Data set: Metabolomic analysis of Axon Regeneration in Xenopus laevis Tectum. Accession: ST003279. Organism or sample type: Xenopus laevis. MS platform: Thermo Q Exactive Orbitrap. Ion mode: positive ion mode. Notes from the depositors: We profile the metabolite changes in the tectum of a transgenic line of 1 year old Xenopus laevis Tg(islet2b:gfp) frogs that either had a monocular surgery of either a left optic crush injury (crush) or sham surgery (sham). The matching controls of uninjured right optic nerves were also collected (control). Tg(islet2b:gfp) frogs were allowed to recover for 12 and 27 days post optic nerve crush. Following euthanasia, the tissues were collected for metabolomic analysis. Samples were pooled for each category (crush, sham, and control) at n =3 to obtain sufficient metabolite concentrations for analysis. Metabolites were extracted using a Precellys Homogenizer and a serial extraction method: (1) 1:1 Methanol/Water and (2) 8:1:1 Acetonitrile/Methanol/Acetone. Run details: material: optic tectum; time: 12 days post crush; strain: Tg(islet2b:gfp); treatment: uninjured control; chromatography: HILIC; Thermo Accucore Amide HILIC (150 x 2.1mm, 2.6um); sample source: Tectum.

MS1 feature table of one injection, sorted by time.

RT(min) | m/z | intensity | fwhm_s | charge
13.43 | 79.990 | 1.2e5 | 3 | -
13.43 | 95.061 | 3.3e4 | 4 | -
13.53 | 86.097 | 3.9e5 | 4 | -
13.55 | 83.061 | 4.5e4 | 8 | -
13.55 | 79.990 | 4.2e4 | 8 | -
13.59 | 86.097 | 1.6e5 | 4 | -
13.62 | 105.110 | 4.2e5 | 4 | 1
13.62 | 88.112 | 2.9e5 | 4 | 1
13.62 | 79.990 | 2.0e5 | 4 | 1
13.62 | 83.061 | 1.9e5 | 4 | 1
13.62 | 305.156 | 6.8e4 | 4 | 1
13.62 | 261.130 | 5.8e4 | 5 | 1
13.62 | 87.100 | 5.3e4 | 4 | -
13.62 | 349.182 | 4.6e4 | 4 | -
13.62 | 95.061 | 4.0e4 | 4 | -
13.62 | 409.182 | 3.9e4 | 6 | -
13.66 | 102.091 | 3.8e5 | 4 | 1
13.71 | 74.097 | 4.7e5 | 4 | -
13.73 | 352.181 | 9.9e4 | 4 | 1
13.73 | 324.150 | 4.2e4 | 4 | -
13.81 | 86.097 | 5.2e5 | 10 | -
13.83 | 102.091 | 4.1e5 | 10 | -
13.83 | 105.042 | 2.5e5 | 6 | -
13.83 | 352.181 | 1.2e5 | 4 | 1
13.83 | 113.107 | 1.1e5 | 5 | -
13.83 | 279.092 | 9.2e4 | 5 | 1
13.83 | 79.990 | 5.2e4 | 13 | -
13.83 | 125.107 | 5.2e4 | 4 | -
13.83 | 305.156 | 5.0e4 | 4 | 1
13.83 | 324.150 | 4.3e4 | 5 | -
13.85 | 144.982 | 1.2e5 | 10 | -
13.95 | 86.097 | 4.4e5 | 5 | -
13.95 | 102.092 | 3.4e5 | 9 | -
14.01 | 105.042 | 4.0e5 | 7 | -
14.01 | 88.112 | 1.5e5 | 10 | -
14.01 | 83.061 | 9.2e4 | 7 | -
14.06 | 102.092 | 4.6e5 | 9 | -
14.09 | 332.330 | 5.0e5 | 4 | 1
14.09 | 113.107 | 4.1e5 | 4 | 1
14.09 | 146.117 | 3.6e5 | 4 | 1
14.09 | 102.128 | 3.5e5 | 4 | 1
14.09 | 203.175 | 3.3e5 | 4 | 1
14.09 | 298.310 | 3.3e5 | 4 | 1
14.09 | 273.167 | 2.5e5 | 4 | 1
14.09 | 282.315 | 2.3e5 | 4 | 1
14.09 | 352.182 | 2.3e5 | 4 | 1
14.09 | 304.299 | 2.3e5 | 4 | 1
14.09 | 118.123 | 2.0e5 | 4 | 1
14.09 | 111.092 | 1.9e5 | 4 | 1
14.09 | 83.061 | 1.9e5 | 4 | 1
14.09 | 279.093 | 1.8e5 | 4 | 1
14.09 | 167.154 | 1.7e5 | 4 | 1
14.09 | 132.102 | 1.6e5 | 4 | 1
14.09 | 305.156 | 1.5e5 | 4 | 1
14.09 | 87.100 | 1.5e5 | 4 | -
14.09 | 256.299 | 1.4e5 | 4 | 1
14.09 | 300.325 | 1.4e5 | 4 | 1
14.09 | 116.107 | 1.3e5 | 4 | 1
14.09 | 261.130 | 1.3e5 | 4 | 1
14.09 | 263.088 | 1.3e5 | 4 | 1
14.09 | 360.362 | 1.2e5 | 4 | 1
14.09 | 125.107 | 1.1e5 | 4 | -
14.09 | 313.198 | 1.1e5 | 4 | 1
14.09 | 217.104 | 1.1e5 | 4 | 1
14.09 | 324.150 | 1.1e5 | 4 | 1
14.09 | 155.144 | 1.0e5 | 4 | 1
14.09 | 353.144 | 9.7e4 | 4 | 1
14.09 | 79.990 | 9.6e4 | 13 | -
14.09 | 349.182 | 9.5e4 | 4 | 1
14.09 | 103.095 | 8.5e4 | 4 | 1
14.09 | 296.294 | 8.3e4 | 4 | 1
14.09 | 409.182 | 7.9e4 | 4 | 1
14.09 | 365.156 | 7.6e4 | 4 | 1
14.09 | 453.208 | 7.0e4 | 4 | 1
14.09 | 95.061 | 6.8e4 | 4 | -
14.09 | 346.310 | 6.7e4 | 4 | 1
14.09 | 139.123 | 6.6e4 | 4 | 1
14.09 | 100.112 | 6.6e4 | 3 | -
14.09 | 393.209 | 6.4e4 | 4 | 1
14.09 | 105.104 | 6.0e4 | 4 | -
14.09 | 215.125 | 6.0e4 | 4 | -
14.09 | 130.159 | 5.9e4 | 4 | -
14.09 | 196.206 | 5.8e4 | 4 | 1
14.09 | 497.235 | 5.8e4 | 4 | 1
14.09 | 153.138 | 5.5e4 | 4 | -
14.09 | 277.113 | 5.4e4 | 4 | 1
14.09 | 342.336 | 5.2e4 | 4 | 1
14.09 | 123.079 | 4.8e4 | 4 | -
14.09 | 321.130 | 4.8e4 | 4 | 1
14.09 | 119.118 | 4.7e4 | 4 | -
14.09 | 330.315 | 4.7e4 | 4 | 1
14.09 | 597.338 | 4.6e4 | 4 | 1
14.09 | 81.045 | 4.5e4 | 4 | -
14.09 | 226.951 | 4.5e4 | 4 | -
14.09 | 437.235 | 4.2e4 | 4 | 1
14.09 | 300.201 | 4.1e4 | 4 | 1
14.09 | 553.312 | 4.0e4 | 4 | 1
14.09 | 331.208 | 4.0e4 | 4 | -
14.09 | 541.261 | 4.0e4 | 4 | 1
14.09 | 388.253 | 4.0e4 | 4 | 1
14.09 | 576.409 | 3.9e4 | 4 | 1
14.09 | 193.133 | 3.9e4 | 4 | -
14.09 | 641.365 | 3.8e4 | 4 | 1
14.09 | 97.076 | 3.8e4 | 4 | -
14.09 | 532.383 | 3.8e4 | 4 | 1
14.09 | 296.242 | 3.8e4 | 4 | -
14.09 | 620.435 | 3.7e4 | 4 | 1
14.09 | 432.279 | 3.7e4 | 4 | 1
14.09 | 344.227 | 3.7e4 | 4 | 1
14.09 | 493.312 | 3.7e4 | 4 | 1
14.09 | 255.156 | 3.6e4 | 4 | -
14.09 | 537.339 | 3.6e4 | 4 | 1
14.09 | 150.127 | 3.6e4 | 4 | -
14.09 | 106.111 | 3.5e4 | 4 | -
14.09 | 312.289 | 3.5e4 | 4 | 1
14.09 | 240.180 | 3.5e4 | 4 | 1
14.09 | 481.261 | 3.5e4 | 4 | -
14.09 | 308.242 | 3.4e4 | 13 | -
14.09 | 202.180 | 3.4e4 | 4 | -
14.09 | 585.287 | 3.3e4 | 4 | 1
14.18 | 105.042 | 4.1e5 | 6 | -
14.18 | 83.061 | 1.1e5 | 5 | -
14.18 | 79.990 | 9.6e4 | 5 | -
14.20 | 118.123 | 5.6e4 | 5 | -
14.23 | 74.097 | 4.5e5 | 8 | -
14.25 | 86.097 | 4.1e5 | 6 | -
14.28 | 102.128 | 5.3e5 | 4 | -
14.28 | 87.100 | 2.2e5 | 3 | -
14.28 | 118.123 | 2.1e5 | 3 | -
14.28 | 95.061 | 1.6e5 | 3 | -
14.28 | 103.095 | 1.4e5 | 4 | -
14.28 | 105.104 | 9.3e4 | 4 | -
14.28 | 81.045 | 7.2e4 | 4 | -
14.28 | 97.076 | 6.9e4 | 4 | -
14.28 | 106.046 | 5.6e4 | 4 | -
14.28 | 106.111 | 4.8e4 | 4 | -
14.28 | 101.108 | 4.7e4 | 4 | -
14.28 | 94.065 | 4.2e4 | 4 | -
14.35 | 87.092 | 2.0e5 | 5 | -
14.35 | 537.338 | 1.5e5 | 3 | 1
14.35 | 115.123 | 1.3e5 | 4 | -
14.35 | 95.061 | 1.2e5 | 4 | -
14.35 | 81.988 | 9.9e4 | 3 | -
14.35 | 121.016 | 9.3e4 | 7 | -
14.35 | 669.416 | 7.1e4 | 7 | 1
14.35 | 752.513 | 5.8e4 | 7 | 1
14.35 | 569.313 | 5.4e4 | 4 | -
14.35 | 205.079 | 4.1e4 | 6 | -
14.35 | 425.286 | 4.0e4 | 8 | -
14.35 | 87.699 | 3.7e4 | 10 | -
14.37 | 324.150 | 5.3e5 | 3 | 1
14.37 | 353.144 | 4.9e5 | 3 | 1
14.37 | 365.156 | 4.9e5 | 3 | 1
14.37 | 409.182 | 4.6e5 | 3 | 1
14.37 | 453.208 | 4.2e5 | 3 | 1
14.37 | 296.294 | 4.1e5 | 3 | 1
14.37 | 349.182 | 4.1e5 | 3 | 1
14.37 | 346.309 | 3.6e5 | 3 | 1
14.37 | 497.234 | 3.5e5 | 5 | 1
14.37 | 146.980 | 3.3e5 | 4 | -
14.37 | 321.130 | 3.3e5 | 5 | 1
14.37 | 139.123 | 3.1e5 | 3 | -
14.37 | 215.125 | 3.0e5 | 4 | 1
14.37 | 393.208 | 3.0e5 | 5 | 1
14.37 | 130.159 | 2.9e5 | 3 | 1
14.37 | 153.138 | 2.9e5 | 3 | -
14.37 | 277.113 | 2.8e5 | 5 | 1
14.37 | 342.336 | 2.8e5 | 7 | 1
14.37 | 205.191 | 2.7e5 | 4 | 1
14.37 | 597.338 | 2.5e5 | 5 | 1
14.37 | 255.156 | 2.4e5 | 5 | 1
14.37 | 641.365 | 2.4e5 | 5 | 1
14.37 | 331.208 | 2.4e5 | 5 | 1
14.37 | 240.180 | 2.3e5 | 4 | 1
14.37 | 196.206 | 2.3e5 | 3 | 1
14.37 | 576.409 | 2.2e5 | 3 | 1
14.37 | 344.227 | 2.2e5 | 3 | 1
14.37 | 553.312 | 2.1e5 | 3 | 1
14.37 | 388.253 | 2.1e5 | 3 | 1
14.37 | 541.261 | 2.1e5 | 3 | 1
14.37 | 277.104 | 2.1e5 | 3 | -
14.37 | 330.315 | 2.1e5 | 7 | 1
14.37 | 119.118 | 2.1e5 | 3 | -
14.37 | 437.235 | 2.1e5 | 3 | 1
14.37 | 141.138 | 2.0e5 | 3 | -
14.37 | 493.312 | 2.0e5 | 3 | 1
14.37 | 308.242 | 2.0e5 | 4 | 1
14.37 | 296.242 | 1.9e5 | 3 | 1
14.37 | 300.201 | 1.9e5 | 3 | -
14.37 | 532.383 | 1.9e5 | 3 | 1
14.37 | 620.435 | 1.9e5 | 3 | 1
14.37 | 226.951 | 1.8e5 | 5 | -
14.37 | 432.279 | 1.8e5 | 5 | -
14.37 | 118.086 | 1.8e5 | 4 | -
14.37 | 193.133 | 1.8e5 | 3 | -
14.37 | 312.289 | 1.8e5 | 3 | 1
14.37 | 150.127 | 1.7e5 | 5 | -
14.37 | 202.180 | 1.7e5 | 3 | -
14.37 | 182.190 | 1.7e5 | 4 | 1
14.37 | 685.391 | 1.7e5 | 3 | 1
14.37 | 336.273 | 1.6e5 | 3 | 1
14.37 | 318.291 | 1.6e5 | 5 | 1
14.37 | 280.299 | 1.6e5 | 5 | 1
14.37 | 318.278 | 1.6e5 | 7 | 1
14.37 | 256.175 | 1.5e5 | 4 | -
14.37 | 585.287 | 1.5e5 | 7 | 1
14.37 | 348.325 | 1.5e5 | 3 | 1
14.37 | 160.133 | 1.5e5 | 3 | -
14.37 | 664.461 | 1.5e5 | 3 | 1
14.37 | 481.261 | 1.4e5 | 5 | 1
14.37 | 581.364 | 1.4e5 | 3 | 1
14.37 | 114.128 | 1.4e5 | 7 | -
14.37 | 314.304 | 1.4e5 | 5 | -
14.37 | 629.313 | 1.4e5 | 5 | -
14.37 | 302.283 | 1.4e5 | 3 | 1
14.37 | 476.305 | 1.4e5 | 3 | 1
14.37 | 136.112 | 1.3e5 | 6 | -
14.37 | 270.278 | 1.3e5 | 7 | -
14.37 | 337.145 | 1.3e5 | 3 | 1
14.37 | 127.123 | 1.3e5 | 5 | -
14.37 | 729.416 | 1.3e5 | 5 | 1
14.37 | 371.091 | 1.2e5 | 7 | 1
14.37 | 328.232 | 1.2e5 | 7 | -
14.37 | 122.096 | 1.2e5 | 4 | -
14.37 | 520.331 | 1.2e5 | 7 | 1
14.37 | 148.133 | 1.2e5 | 5 | -
14.37 | 389.177 | 1.2e5 | 3 | 1
14.37 | 374.341 | 1.1e5 | 5 | -
14.37 | 193.181 | 1.1e5 | 5 | -
14.37 | 250.201 | 1.1e5 | 5 | -
14.37 | 226.011 | 1.1e5 | 5 | -
14.37 | 449.286 | 1.1e5 | 5 | 1
14.37 | 525.287 | 1.1e5 | 5 | -
14.37 | 509.286 | 1.1e5 | 5 | -
14.37 | 188.164 | 1.1e5 | 5 | -
14.37 | 254.284 | 1.0e5 | 5 | -
14.37 | 129.138 | 1.0e5 | 5 | -
14.37 | 221.185 | 1.0e5 | 7 | -
14.37 | 158.154 | 1.0e5 | 4 | -
14.37 | 708.487 | 1.0e5 | 7 | 1
14.37 | 488.357 | 1.0e5 | 7 | 1
14.37 | 391.192 | 9.9e4 | 6 | 1
14.37 | 222.169 | 9.8e4 | 7 | -
14.37 | 625.390 | 9.3e4 | 5 | 1
14.37 | 233.078 | 9.2e4 | 4 | -
14.37 | 174.149 | 9.1e4 | 5 | -
14.37 | 251.185 | 8.7e4 | 4 | -
14.37 | 773.442 | 8.7e4 | 5 | 1
14.37 | 212.149 | 8.7e4 | 5 | -
14.37 | 242.925 | 8.4e4 | 5 | -
14.37 | 228.268 | 8.0e4 | 5 | -
14.37 | 268.211 | 8.0e4 | 4 | -
14.37 | 155.154 | 8.0e4 | 5 | -
14.37 | 340.320 | 8.0e4 | 8 | -
14.37 | 195.122 | 7.9e4 | 6 | -
14.37 | 717.365 | 7.9e4 | 5 | -
14.37 | 135.015 | 7.8e4 | 4 | -
14.37 | 495.219 | 7.8e4 | 5 | -
14.37 | 173.078 | 7.7e4 | 5 | -
14.37 | 172.169 | 7.5e4 | 7 | -
14.37 | 673.339 | 7.5e4 | 7 | -
14.37 | 472.362 | 7.5e4 | 8 | -
14.37 | 387.086 | 7.3e4 | 7 | -
14.37 | 144.138 | 7.3e4 | 6 | -
14.37 | 289.140 | 7.2e4 | 6 | -
14.37 | 363.140 | 6.9e4 | 7 | -
14.37 | 120.081 | 6.9e4 | 7 | -
14.37 | 328.320 | 6.8e4 | 5 | -
14.37 | 564.357 | 6.7e4 | 7 | -
14.37 | 294.278 | 6.7e4 | 5 | -
14.37 | 713.443 | 6.7e4 | 5 | -
14.37 | 407.167 | 6.7e4 | 7 | -
14.37 | 451.193 | 6.7e4 | 7 | -
14.37 | 183.162 | 6.6e4 | 8 | -
14.37 | 347.167 | 6.6e4 | 6 | -
14.37 | 117.102 | 6.6e4 | 5 | -
14.37 | 303.141 | 6.5e4 | 5 | -
14.37 | 495.089 | 6.5e4 | 6 | -
14.37 | 158.964 | 6.4e4 | 7 | -
14.37 | 444.330 | 6.3e4 | 5 | -
14.37 | 169.170 | 6.3e4 | 5 | -
14.37 | 294.938 | 6.2e4 | 5 | -
14.37 | 126.128 | 6.2e4 | 7 | -
14.37 | 356.315 | 6.2e4 | 4 | -
14.37 | 207.206 | 6.2e4 | 8 | -
14.37 | 140.068 | 6.0e4 | 5 | -
14.37 | 333.151 | 6.0e4 | 5 | -
14.37 | 156.042 | 6.0e4 | 5 | -
14.37 | 141.102 | 6.0e4 | 4 | -
14.37 | 271.151 | 5.8e4 | 5 | -
14.37 | 405.052 | 5.7e4 | 5 | -
14.37 | 372.258 | 5.7e4 | 7 | -
14.37 | 326.377 | 5.7e4 | 6 | -
14.37 | 158.117 | 5.6e4 | 6 | -
14.37 | 186.185 | 5.6e4 | 5 | -
14.37 | 169.133 | 5.6e4 | 8 | -
14.37 | 344.294 | 5.5e4 | 7 | -
14.37 | 587.273 | 5.4e4 | 4 | -
14.37 | 270.315 | 5.4e4 | 7 | -
14.37 | 342.101 | 5.4e4 | 5 | -
14.37 | 516.388 | 5.4e4 | 8 | -
14.37 | 114.066 | 5.3e4 | 7 | -
14.37 | 259.115 | 5.3e4 | 7 | -
14.37 | 583.271 | 5.2e4 | 6 | -
14.37 | 608.383 | 5.2e4 | 4 | -
14.37 | 796.540 | 5.2e4 | 5 | -
14.37 | 215.983 | 5.2e4 | 8 | -
14.37 | 128.143 | 5.1e4 | 6 | -
14.37 | 393.151 | 5.1e4 | 7 | -
14.37 | 479.094 | 5.1e4 | 7 | -
14.37 | 380.213 | 5.1e4 | 7 | -
14.37 | 243.183 | 5.0e4 | 7 | -
14.37 | 405.260 | 5.0e4 | 8 | -
14.37 | 278.232 | 5.0e4 | 8 | -
14.37 | 481.203 | 4.9e4 | 6 | -
14.37 | 350.166 | 4.9e4 | 8 | -
14.37 | 368.424 | 4.9e4 | 5 | -
14.37 | 162.127 | 4.9e4 | 6 | -
14.37 | 272.294 | 4.8e4 | 4 | -
14.37 | 358.346 | 4.8e4 | 4 | -
14.37 | 289.125 | 4.8e4 | 5 | -
14.37 | 214.216 | 4.8e4 | 6 | -
14.37 | 157.170 | 4.8e4 | 5 | -
14.37 | 143.118 | 4.8e4 | 7 | -
14.37 | 228.232 | 4.7e4 | 7 | -
14.37 | 196.144 | 4.7e4 | 7 | -
14.37 | 184.985 | 4.6e4 | 5 | -
14.37 | 539.245 | 4.6e4 | 5 | -
14.37 | 376.356 | 4.6e4 | 8 | -
14.37 | 202.143 | 4.6e4 | 6 | -
14.37 | 389.250 | 4.6e4 | 6 | -
14.37 | 329.171 | 4.6e4 | 5 | -
14.37 | 437.177 | 4.6e4 | 5 | -
14.37 | 805.417 | 4.5e4 | 8 | -
14.37 | 148.993 | 4.5e4 | 10 | -
14.37 | 164.143 | 4.5e4 | 7 | -
14.37 | 368.351 | 4.4e4 | 8 | -
14.37 | 210.133 | 4.4e4 | 5 | -
14.37 | 329.193 | 4.4e4 | 7 | -
14.37 | 176.143 | 4.4e4 | 7 | -
14.37 | 242.284 | 4.3e4 | 6 | -
14.37 | 121.974 | 4.3e4 | 12 | -
14.37 | 123.092 | 4.3e4 | 8 | -
14.37 | 172.133 | 4.2e4 | 8 | -
14.37 | 239.148 | 4.2e4 | 6 | -
14.37 | 362.925 | 4.1e4 | 7 | -
14.37 | 228.007 | 4.1e4 | 7 | -
14.37 | 91.054 | 4.1e4 | 4 | -
14.37 | 460.275 | 4.1e4 | 8 | -
14.37 | 388.393 | 4.1e4 | 8 | -
14.37 | 310.273 | 4.0e4 | 7 | -
14.37 | 130.122 | 4.0e4 | 7 | -
14.37 | 341.265 | 3.9e4 | 4 | -
14.37 | 233.201 | 3.9e4 | 8 | -
14.37 | 474.290 | 3.9e4 | 8 | -
14.37 | 153.128 | 3.9e4 | 8 | -
14.37 | 242.247 | 3.9e4 | 6 | -
14.37 | 366.291 | 3.8e4 | 12 | -
14.37 | 560.414 | 3.8e4 | 7 | -
14.37 | 613.339 | 3.7e4 | 10 | -
14.37 | 200.164 | 3.6e4 | 6 | -
14.37 | 200.200 | 3.6e4 | 8 | -
14.37 | 403.192 | 3.6e4 | 5 | -
14.37 | 133.076 | 3.6e4 | 8 | -
14.37 | 525.229 | 3.5e4 | 9 | -
14.37 | 465.260 | 3.5e4 | 6 | -
14.37 | 377.177 | 3.5e4 | 7 | -
14.37 | 166.107 | 3.5e4 | 5 | -
14.37 | 253.211 | 3.4e4 | 6 | -
14.37 | 310.912 | 3.4e4 | 6 | -
14.37 | 208.133 | 3.3e4 | 6 | -
14.37 | 165.138 | 3.3e4 | 7 | -
14.37 | 430.913 | 3.3e4 | 8 | -
14.37 | 137.045 | 3.3e4 | 8 | -
14.37 | 183.149 | 3.3e4 | 7 | -
14.42 | 87.092 | 2.7e5 | 3 | -
14.44 | 75.100 | 5.1e5 | 3 | -
14.44 | 304.299 | 4.9e5 | 3 | -
14.44 | 118.123 | 4.8e5 | 3 | -
14.44 | 104.106 | 4.2e5 | 3 | -
14.44 | 132.102 | 4.1e5 | 3 | -
14.44 | 167.154 | 4.1e5 | 3 | -
14.44 | 104.109 | 3.9e5 | 3 | -
14.44 | 104.105 | 3.8e5 | 3 | -
14.44 | 103.095 | 3.6e5 | 3 | -
14.44 | 263.088 | 3.1e5 | 3 | -
14.44 | 95.061 | 3.1e5 | 3 | -
14.44 | 305.156 | 3.0e5 | 3 | -
14.44 | 261.130 | 2.9e5 | 3 | -
14.44 | 155.144 | 2.8e5 | 3 | -
14.44 | 353.144 | 2.7e5 | 3 | -
14.44 | 116.107 | 2.5e5 | 3 | -
14.44 | 100.112 | 2.5e5 | 3 | -
14.44 | 365.156 | 2.2e5 | 3 | -
14.44 | 97.076 | 2.2e5 | 3 | -
14.44 | 409.182 | 2.1e5 | 3 | -
14.44 | 346.309 | 1.9e5 | 3 | -
14.44 | 349.182 | 1.9e5 | 3 | -
14.44 | 296.294 | 1.6e5 | 3 | -
14.44 | 205.191 | 1.6e5 | 3 | -
